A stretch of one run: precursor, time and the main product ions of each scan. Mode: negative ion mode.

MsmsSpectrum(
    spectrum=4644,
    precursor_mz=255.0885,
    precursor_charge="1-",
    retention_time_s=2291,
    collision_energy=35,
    mz_array=[240.0599, 212.0495, 169.0467],
    intensity_array=[189, 999, 23]
)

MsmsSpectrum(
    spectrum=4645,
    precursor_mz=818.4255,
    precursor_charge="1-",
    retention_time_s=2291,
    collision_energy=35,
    mz_array=[800.4323, 788.4660, 770.5955, 758.5857, 731.5240, 713.4213, 701.5506, 683.4545, 653.4106, 623.4241],
    intensity_array=[220, 999, 64, 144, 84, 37, 28, 56, 44, 20]
)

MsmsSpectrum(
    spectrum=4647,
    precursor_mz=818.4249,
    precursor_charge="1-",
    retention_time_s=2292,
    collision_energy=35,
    mz_array=[800.4031, 788.4815, 770.4662, 758.4588, 731.5092, 713.5309, 701.5707, 683.4146, 653.3962],
    intensity_array=[218, 999, 81, 130, 104, 34, 26, 57, 38]
)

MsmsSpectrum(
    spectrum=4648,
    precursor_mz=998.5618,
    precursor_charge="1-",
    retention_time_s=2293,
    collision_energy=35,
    mz_array=[983.8232, 980.4712, 979.5607, 976.6899, 975.9568, 968.3909, 967.6263, 966.5862, 962.5110, 961.6287, 954.5714, 953.4517, 952.4553, 949.8209, 939.9465, 936.3972, 919.4247, 911.4854, 883.3990, 882.0988, 848.5150, 839.5155, 833.0427, 830.7776, 821.6890, 814.8798, 814.1432, 792.9778, 767.4989, 764.3867, 754.4178, 703.4095, 701.4551, 636.3374, 504.3560, 453.4036],
    intensity_array=[226, 688, 411, 999, 997, 80, 141, 59, 69, 112, 382, 699, 72, 144, 97, 390, 153, 69, 167, 121, 94, 92, 98, 631, 49, 49, 217, 57, 63, 75, 47, 60, 47, 63, 63, 57]
)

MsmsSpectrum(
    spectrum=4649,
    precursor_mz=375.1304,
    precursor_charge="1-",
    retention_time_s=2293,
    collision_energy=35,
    mz_array=[255.1118],
    intensity_array=[999]
)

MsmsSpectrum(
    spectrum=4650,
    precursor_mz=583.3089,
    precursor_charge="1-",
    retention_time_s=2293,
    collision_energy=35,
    mz_array=[566.4524, 565.3989, 548.3915, 547.3674, 521.3461, 455.4539, 452.3163, 437.3248, 434.3567, 408.3629, 326.2221, 324.2863, 306.2197, 282.2846, 280.1161, 262.2768, 256.1635],
    intensity_array=[337, 628, 30, 27, 23, 108, 757, 884, 26, 29, 999, 49, 128, 30, 32, 39, 35]
)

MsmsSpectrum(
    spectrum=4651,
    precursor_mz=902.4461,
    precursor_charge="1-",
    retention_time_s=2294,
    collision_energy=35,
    mz_array=[885.5427, 884.4337, 867.5107, 866.3395, 858.4510, 841.4485, 840.4006, 823.3564, 822.5004, 814.5586, 805.4888, 796.4527, 787.4332, 770.3659, 752.4818, 641.4713, 597.3568, 553.4412],
    intensity_array=[535, 999, 146, 68, 803, 219, 299, 60, 56, 73, 22, 41, 33, 60, 48, 107, 59, 25]
)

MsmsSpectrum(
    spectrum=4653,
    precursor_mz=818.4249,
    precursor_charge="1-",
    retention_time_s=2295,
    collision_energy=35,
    mz_array=[800.4313, 788.4642, 770.4626, 758.4772, 731.5080, 713.4291, 701.6138, 683.4836, 653.5220],
    intensity_array=[220, 999, 82, 131, 90, 50, 25, 57, 50]
)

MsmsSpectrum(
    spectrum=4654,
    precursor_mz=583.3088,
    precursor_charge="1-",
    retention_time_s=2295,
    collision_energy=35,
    mz_array=[566.3775, 565.3766, 548.4851, 547.5084, 521.4474, 511.3080, 455.3335, 452.3664, 438.3907, 437.3367, 435.3749, 434.3820, 408.3338, 326.2335, 324.2324, 306.1727, 282.2795, 280.2308, 262.1573, 256.1083, 238.1216, 229.1678],
    intensity_array=[347, 656, 47, 23, 23, 22, 105, 817, 31, 772, 24, 28, 41, 999, 74, 122, 32, 43, 26, 24, 21, 22]
)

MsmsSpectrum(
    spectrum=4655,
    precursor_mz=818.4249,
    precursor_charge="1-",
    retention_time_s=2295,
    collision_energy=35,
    mz_array=[801.4435, 800.4739, 789.4800, 788.5241, 771.5120, 770.5230, 759.5818, 758.4886, 732.5767, 731.4490, 713.4067, 683.4340, 654.4502, 653.3781],
    intensity_array=[81, 212, 360, 999, 28, 65, 50, 113, 39, 106, 37, 58, 21, 46]
)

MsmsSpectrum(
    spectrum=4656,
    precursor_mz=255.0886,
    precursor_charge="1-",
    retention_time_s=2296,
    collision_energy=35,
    mz_array=[240.0845, 212.0456, 184.1893],
    intensity_array=[166, 999, 24]
)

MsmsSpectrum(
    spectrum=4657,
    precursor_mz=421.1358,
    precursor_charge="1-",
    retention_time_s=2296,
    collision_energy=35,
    mz_array=[375.1599, 255.1596],
    intensity_array=[999, 137]
)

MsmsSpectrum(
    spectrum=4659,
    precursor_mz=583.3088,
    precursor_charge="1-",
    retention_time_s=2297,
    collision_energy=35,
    mz_array=[566.3522, 565.3741, 548.4210, 547.3937, 539.4473, 521.3549, 455.3593, 452.3540, 437.2996, 434.3464, 408.3669, 370.2021, 326.3074, 324.2736, 306.1887, 282.3023, 229.2101],
    intensity_array=[311, 582, 28, 22, 21, 21, 122, 746, 770, 25, 30, 25, 999, 50, 102, 28, 28]
)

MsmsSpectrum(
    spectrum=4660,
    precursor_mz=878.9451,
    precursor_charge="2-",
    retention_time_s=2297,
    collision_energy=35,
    mz_array=[1594.8425, 1593.7897, 957.6002, 956.5408, 955.5562, 939.6384, 938.6248, 870.6301, 858.7465, 857.9149, 857.2432, 850.4226, 849.5740, 826.3759, 819.4129, 804.5854, 803.4973, 802.3422, 786.4664, 785.3892, 784.3594, 730.1356, 721.6386, 705.6091, 704.4614, 671.3547, 658.4787, 657.4582, 600.1480, 574.5757, 573.4584, 557.3350, 551.5041, 397.3310, 265.3054],
    intensity_array=[36, 34, 42, 244, 650, 52, 115, 94, 242, 185, 31, 46, 87, 45, 72, 21, 153, 365, 61, 411, 999, 165, 34, 29, 37, 54, 54, 188, 135, 22, 76, 24, 28, 59, 26]
)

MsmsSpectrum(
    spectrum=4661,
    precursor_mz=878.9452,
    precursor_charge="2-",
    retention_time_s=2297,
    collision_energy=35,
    mz_array=[1593.7998, 956.6060, 955.5358, 938.5876, 913.7090, 870.4819, 862.0688, 858.6034, 857.9677, 849.5123, 826.2883, 819.4312, 803.4481, 802.4007, 785.4654, 784.3509, 758.3942, 730.1673, 721.5296, 705.5032, 704.4885, 671.4620, 658.5331, 657.4708, 599.8791, 591.4169, 573.4714, 551.3380, 397.3974],
    intensity_array=[27, 163, 561, 64, 28, 37, 21, 161, 183, 63, 39, 53, 99, 332, 281, 999, 25, 210, 30, 33, 33, 75, 34, 209, 57, 34, 56, 44, 46]
)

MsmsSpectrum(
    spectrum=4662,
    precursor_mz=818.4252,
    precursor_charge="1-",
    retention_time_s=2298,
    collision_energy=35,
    mz_array=[801.5333, 800.4739, 789.5651, 788.4932, 771.6613, 770.5292, 759.5829, 758.4805, 732.5700, 731.5095, 713.4038, 701.5703, 684.4965, 683.4706, 653.4440],
    intensity_array=[83, 229, 376, 999, 33, 67, 58, 110, 31, 102, 38, 25, 21, 68, 43]
)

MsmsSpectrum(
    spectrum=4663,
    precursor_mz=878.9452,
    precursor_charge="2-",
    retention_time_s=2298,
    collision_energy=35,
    mz_array=[1594.7083, 1593.7389, 957.5706, 956.6003, 955.5540, 939.5898, 938.5827, 913.5844, 870.7823, 862.4540, 861.7883, 858.6848, 858.0060, 850.5154, 849.5404, 826.3515, 819.4602, 804.4786, 803.4647, 802.4551, 786.4633, 785.4331, 784.4003, 730.6935, 729.9885, 705.6137, 704.5501, 672.4847, 671.4754, 658.5484, 657.5207, 600.9158, 600.1411, 573.6014, 543.2128, 397.3262],
    intensity_array=[26, 28, 95, 321, 558, 43, 58, 26, 162, 28, 42, 206, 138, 26, 88, 40, 55, 72, 160, 356, 129, 481, 999, 139, 132, 36, 29, 25, 62, 57, 190, 27, 96, 63, 36, 78]
)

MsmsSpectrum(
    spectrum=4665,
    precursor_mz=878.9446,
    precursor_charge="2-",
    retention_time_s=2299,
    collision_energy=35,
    mz_array=[1593.6202, 956.6043, 955.5516, 938.5427, 913.5562, 896.3365, 870.5861, 861.6793, 858.1317, 849.5618, 826.4346, 819.4437, 803.3991, 802.4119, 801.3701, 785.3803, 784.4087, 730.6005, 729.9776, 721.6834, 709.1996, 704.5281, 671.5099, 658.5120, 657.4480, 599.8585, 573.4385, 551.4883, 543.3105, 397.3285],
    intensity_array=[30, 131, 549, 67, 25, 28, 36, 28, 270, 65, 33, 60, 49, 353, 32, 228, 999, 60, 133, 25, 23, 26, 61, 27, 163, 61, 49, 36, 22, 60]
)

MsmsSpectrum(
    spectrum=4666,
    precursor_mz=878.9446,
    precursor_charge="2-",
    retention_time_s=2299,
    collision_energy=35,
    mz_array=[1595.7299, 1593.8334, 957.6643, 956.6218, 955.5700, 938.4883, 871.0772, 870.4468, 861.8632, 859.0923, 858.2309, 849.5392, 826.2225, 819.4578, 804.2316, 803.4470, 802.3539, 801.5073, 786.5768, 785.3525, 784.3608, 731.1723, 730.2310, 721.8773, 705.7165, 704.5032, 672.5260, 671.4518, 658.5555, 657.4617, 600.5812, 599.8892, 573.4610, 557.4941, 543.3425, 397.2717],
    intensity_array=[23, 30, 60, 289, 533, 95, 48, 37, 55, 56, 249, 74, 33, 47, 38, 158, 311, 33, 60, 359, 999, 25, 174, 48, 38, 26, 27, 72, 48, 189, 37, 82, 81, 37, 32, 58]
)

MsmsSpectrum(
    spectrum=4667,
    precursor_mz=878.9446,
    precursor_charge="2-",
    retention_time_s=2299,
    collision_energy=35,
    mz_array=[1594.7596, 957.5549, 956.5791, 955.5466, 939.6638, 938.5235, 937.4592, 913.5666, 871.1743, 870.4642, 862.1657, 859.1307, 858.2560, 849.7303, 827.2352, 825.9537, 820.5562, 819.4435, 804.4064, 803.4475, 802.3755, 786.4432, 785.4108, 784.3837, 731.0392, 730.2327, 721.8595, 705.4727, 672.2266, 671.4362, 658.4422, 657.4389, 600.0973, 573.4124, 557.4940, 397.3240],
    intensity_array=[33, 73, 315, 561, 42, 57, 29, 32, 60, 79, 28, 101, 246, 75, 26, 30, 25, 52, 46, 129, 316, 147, 429, 999, 62, 225, 55, 37, 26, 58, 69, 156, 95, 74, 39, 78]
)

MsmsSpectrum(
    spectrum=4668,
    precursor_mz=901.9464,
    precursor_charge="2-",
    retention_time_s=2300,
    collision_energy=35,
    mz_array=[885.4499, 884.4540, 883.7610, 867.0687, 858.4987, 841.5014, 840.3758, 822.5424, 814.6266, 812.3206, 797.5591, 796.5565, 771.5019, 770.5444, 726.4181, 725.2502, 641.3532, 612.9155, 597.3427, 553.5986, 524.2931, 463.1548, 425.3800, 342.3076, 314.4511],
    intensity_array=[522, 946, 94, 58, 999, 166, 441, 23, 83, 41, 64, 81, 29, 58, 61, 35, 29, 28, 40, 31, 33, 57, 28, 46, 22]
)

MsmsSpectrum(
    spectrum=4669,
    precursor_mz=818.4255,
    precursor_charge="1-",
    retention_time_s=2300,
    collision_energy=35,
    mz_array=[801.4591, 800.4425, 789.5443, 788.4663, 771.5670, 770.4632, 759.5032, 758.4899, 732.5541, 731.4717, 713.4333, 701.4556, 684.4536, 683.4356, 653.4246],
    intensity_array=[90, 203, 405, 999, 36, 75, 51, 113, 39, 100, 41, 26, 25, 62, 35]
)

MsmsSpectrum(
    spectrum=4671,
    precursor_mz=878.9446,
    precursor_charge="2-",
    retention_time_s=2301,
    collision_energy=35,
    mz_array=[1594.7390, 1593.7212, 956.5908, 955.5761, 939.5433, 938.6086, 937.7078, 913.6154, 870.4724, 861.8127, 858.2682, 857.1630, 849.5571, 826.3265, 819.4523, 803.3701, 802.3493, 785.4484, 784.4127, 758.3976, 730.0255, 721.4192, 705.5759, 704.6021, 671.4302, 658.4346, 657.4126, 600.0143, 573.3742, 557.4564, 551.3389, 543.2148, 397.3583, 265.2242],
    intensity_array=[21, 54, 158, 614, 47, 83, 27, 21, 21, 21, 301, 25, 73, 24, 61, 113, 334, 240, 999, 23, 212, 22, 30, 32, 57, 33, 192, 100, 89, 34, 27, 24, 65, 23]
)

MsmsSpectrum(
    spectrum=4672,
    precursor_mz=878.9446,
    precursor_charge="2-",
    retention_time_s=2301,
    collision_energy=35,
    mz_array=[957.5396, 956.5725, 955.5764, 939.6122, 938.5947, 914.5934, 913.5188, 871.0848, 870.4539, 861.5829, 858.7177, 857.8923, 850.5914, 849.5135, 826.3506, 820.5372, 819.4949, 804.4672, 803.3775, 802.4162, 801.5223, 786.3930, 785.4238, 784.3870, 731.0410, 730.1744, 721.6390, 704.4265, 671.4545, 658.5751, 657.4551, 600.0362, 574.4835, 573.4404, 557.5225, 397.3846],
    intensity_array=[66, 308, 570, 37, 104, 27, 36, 37, 71, 40, 266, 185, 38, 80, 35, 37, 46, 55, 140, 394, 34, 66, 413, 999, 28, 220, 55, 43, 73, 33, 203, 150, 36, 51, 29, 65]
)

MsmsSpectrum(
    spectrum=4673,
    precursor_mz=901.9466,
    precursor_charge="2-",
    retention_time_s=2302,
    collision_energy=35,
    mz_array=[1804.0901, 1000.5762, 903.7249, 891.6393, 885.5060, 884.3995, 883.3063, 882.6078, 879.9892, 867.4910, 866.4256, 865.5140, 858.4726, 841.5854, 840.4660, 823.4263, 822.4024, 814.3333, 791.3951, 787.5364, 778.5327, 770.2325, 769.4491, 708.4420, 681.3218, 667.5975, 641.4131, 613.6142, 581.3604, 553.2054, 539.4182, 535.5333, 497.0133, 439.3753],
    intensity_array=[40, 24, 31, 32, 523, 806, 67, 231, 89, 66, 193, 50, 999, 278, 278, 64, 40, 118, 47, 146, 28, 104, 31, 40, 27, 51, 46, 32, 24, 26, 57, 43, 25, 67]
)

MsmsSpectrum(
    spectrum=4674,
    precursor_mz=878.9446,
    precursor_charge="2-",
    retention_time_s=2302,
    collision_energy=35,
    mz_array=[1594.6630, 1593.8204, 957.5252, 956.6057, 955.5187, 939.6104, 938.5544, 871.6415, 870.6816, 862.0925, 859.0787, 858.2606, 850.5960, 849.5366, 826.7777, 819.5192, 804.4683, 803.5287, 802.3499, 786.3523, 785.3930, 784.4036, 782.2927, 730.8795, 730.1580, 705.9663, 672.5595, 671.4803, 658.5190, 657.4429, 600.1431, 592.0127, 574.4818, 573.4958, 397.3893, 265.2265],
    intensity_array=[26, 29, 72, 326, 544, 41, 77, 32, 155, 58, 97, 240, 32, 58, 44, 35, 40, 164, 297, 159, 377, 999, 22, 44, 159, 21, 25, 81, 71, 157, 90, 20, 21, 36, 55, 21]
)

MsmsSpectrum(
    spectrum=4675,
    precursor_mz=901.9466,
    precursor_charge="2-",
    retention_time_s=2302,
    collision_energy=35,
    mz_array=[886.6390, 885.5420, 884.3492, 873.7074, 867.5115, 866.5834, 859.4809, 858.4821, 842.2744, 841.6498, 840.9076, 828.5179, 823.3371, 815.6276, 798.6624, 797.1920, 787.6042, 778.5597, 770.4096, 769.3223, 726.1826, 641.3376, 601.4776, 575.1599, 457.3221, 456.3728],
    intensity_array=[48, 566, 999, 65, 64, 71, 373, 812, 20, 174, 385, 24, 37, 28, 22, 33, 33, 59, 95, 68, 50, 170, 37, 30, 53, 29]
)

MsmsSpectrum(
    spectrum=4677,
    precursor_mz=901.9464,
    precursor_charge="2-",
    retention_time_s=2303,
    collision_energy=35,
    mz_array=[1028.5334, 892.5418, 885.4394, 884.2434, 880.4679, 871.0527, 867.6948, 866.6505, 858.5982, 857.4581, 852.5239, 849.5722, 841.5239, 840.5208, 839.7145, 837.5058, 830.7573, 823.5225, 822.7206, 814.6065, 805.6126, 804.4029, 796.6880, 778.4141, 772.6431, 769.3705, 752.6234, 743.5303, 726.4221, 641.3607, 597.2846, 456.2229, 356.2741],
    intensity_array=[37, 28, 692, 999, 110, 34, 64, 188, 546, 151, 78, 89, 128, 244, 104, 26, 54, 127, 31, 52, 23, 49, 40, 128, 76, 37, 20, 63, 32, 66, 125, 45, 54]
)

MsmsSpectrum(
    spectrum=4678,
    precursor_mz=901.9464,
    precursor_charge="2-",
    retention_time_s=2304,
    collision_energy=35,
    mz_array=[1332.5787, 886.5394, 885.5204, 884.5377, 882.5187, 868.3107, 867.4744, 866.1246, 859.5673, 858.3910, 853.5213, 849.4326, 842.4039, 841.6574, 840.5543, 837.3450, 824.3812, 823.7043, 815.4124, 814.6454, 797.4265, 788.8568, 788.2029, 770.2470, 768.0780, 725.2904, 688.6448, 642.2656, 641.6138, 597.4498, 543.3674, 516.4386, 513.2672, 468.3118, 457.4769, 341.0656],
    intensity_array=[31, 68, 773, 904, 98, 48, 93, 49, 475, 999, 62, 31, 49, 267, 244, 27, 36, 40, 97, 57, 69, 37, 63, 30, 95, 30, 36, 59, 84, 86, 50, 32, 35, 51, 66, 29]
)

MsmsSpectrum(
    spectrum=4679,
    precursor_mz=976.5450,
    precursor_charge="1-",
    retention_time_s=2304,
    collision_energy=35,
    mz_array=[958.5589, 946.5790, 928.6706, 847.5823, 778.5491],
    intensity_array=[372, 999, 97, 63, 20]
)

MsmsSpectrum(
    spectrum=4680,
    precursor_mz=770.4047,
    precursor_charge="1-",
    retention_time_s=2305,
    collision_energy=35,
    mz_array=[753.3885, 752.4200, 748.3305, 708.5525, 641.3520, 639.3500, 622.2715, 600.3110, 528.4594, 510.3708, 501.5809, 484.3405, 467.2647, 466.2413, 449.2883, 400.3400, 399.2839, 387.3187, 382.2717, 381.3686, 370.3715, 369.1743, 352.2571, 285.2539, 267.1823, 256.0623, 241.1623],
    intensity_array=[325, 602, 21, 41, 66, 35, 32, 66, 97, 633, 31, 76, 56, 53, 44, 183, 198, 82, 463, 28, 23, 49, 20, 999, 657, 53, 101]
)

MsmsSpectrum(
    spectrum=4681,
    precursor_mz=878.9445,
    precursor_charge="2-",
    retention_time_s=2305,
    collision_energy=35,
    mz_array=[1596.2745, 1594.7637, 958.6001, 957.5086, 956.5777, 955.5611, 939.6453, 938.6194, 871.1415, 862.0869, 859.6526, 858.7397, 850.4760, 849.3983, 826.7269, 820.5073, 819.4426, 804.4641, 803.4438, 802.4263, 787.4200, 786.4088, 785.4019, 784.4094, 731.1414, 730.3628, 672.4626, 671.4559, 658.4477, 657.4543, 600.9235, 600.2066, 574.4733, 573.4641, 398.2354, 397.3389],
    intensity_array=[45, 59, 48, 241, 715, 538, 78, 110, 335, 54, 62, 545, 74, 69, 69, 64, 51, 131, 297, 293, 91, 337, 950, 999, 127, 298, 43, 55, 142, 161, 54, 193, 42, 68, 42, 87]
)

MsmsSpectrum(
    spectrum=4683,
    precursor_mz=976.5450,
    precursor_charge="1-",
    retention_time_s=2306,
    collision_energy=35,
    mz_array=[958.5540, 946.6091, 928.5433, 847.6350, 778.6531],
    intensity_array=[361, 999, 101, 64, 30]
)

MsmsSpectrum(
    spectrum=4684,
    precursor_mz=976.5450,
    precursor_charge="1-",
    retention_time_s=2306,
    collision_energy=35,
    mz_array=[959.5606, 958.5779, 947.6004, 946.6525, 940.6689, 929.6838, 928.5957, 848.5983, 847.6346, 778.6038],
    intensity_array=[186, 407, 489, 999, 21, 49, 117, 29, 68, 36]
)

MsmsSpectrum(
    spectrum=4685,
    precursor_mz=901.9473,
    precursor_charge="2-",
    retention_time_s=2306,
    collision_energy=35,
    mz_array=[1787.4094, 1541.2415, 1178.7831, 955.8689, 885.3203, 884.5555, 882.6611, 873.8112, 870.7667, 867.7172, 866.6841, 859.5940, 858.4974, 851.2801, 849.3052, 845.0577, 841.4520, 840.6075, 840.0022, 823.3723, 822.6817, 815.5047, 797.9334, 796.7888, 771.6151, 770.4651, 762.0912, 752.7549, 725.4771, 722.4603, 705.0673, 641.8067, 641.0936, 624.3226, 439.1589, 356.5547],
    intensity_array=[30, 31, 73, 42, 729, 999, 68, 61, 106, 101, 167, 589, 732, 56, 70, 56, 261, 243, 70, 23, 219, 77, 33, 47, 21, 118, 24, 77, 243, 33, 39, 38, 60, 73, 24, 29]
)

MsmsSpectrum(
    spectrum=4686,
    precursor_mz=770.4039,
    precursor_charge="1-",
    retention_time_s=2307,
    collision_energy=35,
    mz_array=[753.3703, 752.3985, 708.6131, 652.3416, 641.4464, 639.3517, 623.4139, 622.3124, 600.5784, 528.3839, 510.3685, 484.3574, 467.3474, 466.2471, 449.0577, 400.3818, 399.3651, 387.1888, 382.2377, 369.2073, 285.1935, 267.2137, 256.1981, 241.1233, 224.1694],
    intensity_array=[441, 431, 30, 23, 50, 34, 22, 29, 35, 64, 653, 47, 52, 23, 21, 196, 154, 40, 446, 21, 999, 608, 32, 92, 41]
)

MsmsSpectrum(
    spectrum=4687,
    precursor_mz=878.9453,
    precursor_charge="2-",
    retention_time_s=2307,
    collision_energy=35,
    mz_array=[1594.6111, 957.6257, 956.5742, 955.5762, 940.5226, 939.6194, 938.5292, 871.1554, 862.5986, 859.7908, 858.7596, 850.5947, 849.4687, 827.0889, 820.4493, 805.2841, 804.4238, 803.4798, 802.4499, 787.4940, 786.4340, 785.4453, 784.3928, 731.3284, 730.5150, 721.7980, 706.5533, 672.4617, 671.4236, 658.4869, 657.4971, 600.5358, 599.7827, 574.5016, 573.4534, 397.3310],
    intensity_array=[61, 193, 754, 537, 46, 90, 63, 301, 46, 77, 623, 46, 63, 48, 61, 52, 175, 318, 338, 91, 396, 999, 968, 60, 296, 61, 68, 63, 79, 177, 216, 135, 52, 47, 65, 91]
)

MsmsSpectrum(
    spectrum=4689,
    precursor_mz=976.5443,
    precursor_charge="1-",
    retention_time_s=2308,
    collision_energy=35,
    mz_array=[958.5679, 946.5755, 940.6400, 928.5809, 847.6259, 778.6574],
    intensity_array=[370, 999, 21, 105, 64, 30]
)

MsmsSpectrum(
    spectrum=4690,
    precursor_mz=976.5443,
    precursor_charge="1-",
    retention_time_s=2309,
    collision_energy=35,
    mz_array=[959.5511, 958.6050, 947.6047, 946.6520, 929.5989, 928.6227, 848.6417, 847.6348, 778.6257],
    intensity_array=[206, 424, 532, 999, 59, 116, 31, 79, 35]
)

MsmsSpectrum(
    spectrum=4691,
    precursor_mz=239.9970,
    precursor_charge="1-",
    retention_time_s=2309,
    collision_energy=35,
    mz_array=[159.9781],
    intensity_array=[999]
)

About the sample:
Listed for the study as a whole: food metagenome, blank sample
Acquired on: LTQ-FT (Thermo Fisher Scientific)
Run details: organism: food metagenome; food: Yogurt
Dataset: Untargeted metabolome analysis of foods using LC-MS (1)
